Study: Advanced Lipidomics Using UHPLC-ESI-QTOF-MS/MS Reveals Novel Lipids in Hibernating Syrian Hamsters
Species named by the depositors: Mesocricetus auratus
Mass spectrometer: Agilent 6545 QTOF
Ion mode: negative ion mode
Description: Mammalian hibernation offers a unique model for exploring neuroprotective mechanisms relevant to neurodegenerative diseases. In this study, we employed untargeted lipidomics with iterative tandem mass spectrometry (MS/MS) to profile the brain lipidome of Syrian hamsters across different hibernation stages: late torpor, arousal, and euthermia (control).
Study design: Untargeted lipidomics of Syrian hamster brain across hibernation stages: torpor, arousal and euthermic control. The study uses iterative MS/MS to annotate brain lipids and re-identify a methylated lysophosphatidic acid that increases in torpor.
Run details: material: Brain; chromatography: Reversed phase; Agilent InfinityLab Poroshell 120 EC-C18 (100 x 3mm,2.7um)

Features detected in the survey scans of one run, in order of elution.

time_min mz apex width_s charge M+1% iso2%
0.85 235.133 1.8e3 7 - - -
0.85 323.186 1.8e3 11 - - -
0.85 297.134 1.7e3 12 - - -
0.85 341.196 1.6e3 9 - - -
0.85 167.107 1.5e3 11 - - -
0.85 427.233 1.4e3 9 - - -
0.85 283.154 1.3e3 9 - - -
0.85 265.145 1.2e3 16 - - -
0.85 219.102 1.2e3 5 - - -
0.85 301.202 1.0e3 9 - - -
0.85 255.160 8.7e2 6 - - -
0.85 361.224 8.7e2 9 - - -
0.85 198.118 8.2e2 6 - - -
0.85 411.203 7.4e2 9 - - -
0.85 566.272 7.1e2 12 - - -
0.85 546.248 7.1e2 9 - - -
0.85 592.290 6.7e2 10 - - -
0.85 421.223 6.7e2 13 - - -
0.85 429.249 6.6e2 11 - - -
0.85 383.169 5.8e2 10 - - -
0.87 227.128 3.2e3 9 - - -
0.87 129.092 3.2e3 10 - - -
0.87 369.228 3.1e3 11 1 29 -
0.87 209.118 2.7e3 10 - - -
0.87 256.155 2.3e3 4 - - -
0.87 281.139 1.9e3 9 - - -
0.87 141.128 1.9e3 4 - - -
0.87 108.021 1.8e3 11 - - -
0.87 191.107 1.8e3 4 - - -
0.87 387.193 1.7e3 4 - - -
0.87 267.160 1.7e3 7 - - -
0.87 379.212 1.6e3 11 - - -
0.87 343.176 1.6e3 5 - - -
0.87 526.279 1.4e3 9 1 38 -
0.87 221.154 1.2e3 7 - - -
0.87 251.128 1.2e3 13 - - -
0.87 158.975 1.1e3 7 - - -
0.87 548.263 1.1e3 6 - - -
0.87 247.133 1.0e3 10 - - -
0.87 359.170 9.7e2 9 - - -
